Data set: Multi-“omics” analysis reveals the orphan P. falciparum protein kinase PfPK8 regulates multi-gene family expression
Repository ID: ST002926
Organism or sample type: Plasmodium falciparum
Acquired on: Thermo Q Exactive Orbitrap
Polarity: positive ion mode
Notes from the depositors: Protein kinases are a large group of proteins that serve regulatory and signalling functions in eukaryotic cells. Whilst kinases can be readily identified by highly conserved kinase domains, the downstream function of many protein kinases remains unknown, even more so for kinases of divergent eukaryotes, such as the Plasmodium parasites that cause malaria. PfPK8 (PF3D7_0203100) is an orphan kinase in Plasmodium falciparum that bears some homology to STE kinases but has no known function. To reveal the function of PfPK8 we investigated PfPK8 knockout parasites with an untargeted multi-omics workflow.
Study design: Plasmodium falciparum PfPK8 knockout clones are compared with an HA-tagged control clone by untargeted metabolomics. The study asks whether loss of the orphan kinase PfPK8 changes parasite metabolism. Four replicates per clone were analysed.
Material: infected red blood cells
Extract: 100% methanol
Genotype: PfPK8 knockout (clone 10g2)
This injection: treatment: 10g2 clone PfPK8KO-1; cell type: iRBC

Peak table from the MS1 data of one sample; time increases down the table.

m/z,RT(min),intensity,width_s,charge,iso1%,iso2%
229.145,28.88,2.6e5,14,-,-,-
747.574,28.88,2.3e5,33,-,-,-
329.244,28.88,2.2e5,32,-,-,-
146.100,28.88,1.9e5,9,-,-,-
344.309,28.88,1.5e5,6,-,-,-
130.966,28.89,6.0e5,16,-,-,-
165.066,28.89,4.8e5,24,-,-,-
133.072,28.89,4.7e5,36,-,-,-
132.965,28.89,3.1e5,16,-,-,-
302.566,28.89,3.0e5,6,-,-,-
178.123,28.89,2.9e5,10,-,-,-
121.072,28.89,2.4e5,9,-,-,-
146.081,28.89,2.2e5,38,-,-,-
163.075,28.89,2.0e5,14,-,-,-
172.133,28.89,2.0e5,7,-,-,-
250.051,28.89,1.7e5,114,-,-,-
347.751,28.89,1.2e5,9,-,-,-
349.262,28.91,2.6e5,7,-,-,-
245.201,28.91,2.1e5,14,-,-,-
152.071,28.91,1.7e5,12,-,-,-
373.234,28.93,4.1e5,18,-,-,-
227.129,28.93,2.2e5,17,-,-,-
277.200,28.93,1.6e5,8,-,-,-
768.552,28.93,1.4e5,9,-,-,-
243.207,28.93,1.2e5,6,-,-,-
718.538,28.94,2.3e5,23,-,-,-
150.091,28.96,2.0e5,12,-,-,-
136.076,28.99,1.6e5,22,-,-,-
213.127,29.01,1.4e5,17,-,-,-
218.154,29.02,3.4e5,17,1,20,-
340.225,29.02,2.8e5,10,-,-,-
231.124,29.05,1.2e6,24,1,14,-
453.291,29.05,1.4e5,9,-,-,-
413.289,29.05,1.3e5,52,2,62,-
175.123,29.05,1.3e5,13,-,-,-
760.585,29.15,2.3e5,56,1,46,-
122.060,29.17,5.2e5,17,1,5,-
166.050,29.17,1.8e5,55,-,-,-
258.134,29.17,1.6e5,27,-,-,-
195.113,29.22,1.2e5,17,-,-,-
235.119,29.29,2.0e5,22,-,-,-
340.225,29.34,1.7e5,11,-,-,-
225.196,29.62,1.9e5,28,-,-,-
340.303,29.92,2.3e5,27,-,-,-
340.216,29.99,2.8e5,4,-,-,-
340.225,30.10,1.3e5,7,-,-,-
701.494,30.14,2.7e5,4,-,-,-
340.315,30.17,1.3e5,12,-,-,-
453.276,30.17,1.2e5,14,-,-,-
100.112,30.42,1.3e5,17,-,-,-
340.303,30.65,2.3e5,9,2,47,-
340.216,30.85,3.1e5,12,2,42,-
340.225,31.18,1.9e5,18,-,-,-
100.112,31.18,1.1e5,27,-,-,-
340.204,31.22,1.8e5,24,2,41,-
453.411,31.22,1.2e5,19,-,-,-
340.805,31.22,1.2e5,25,-,-,-
340.204,31.95,2.0e5,5,-,-,-
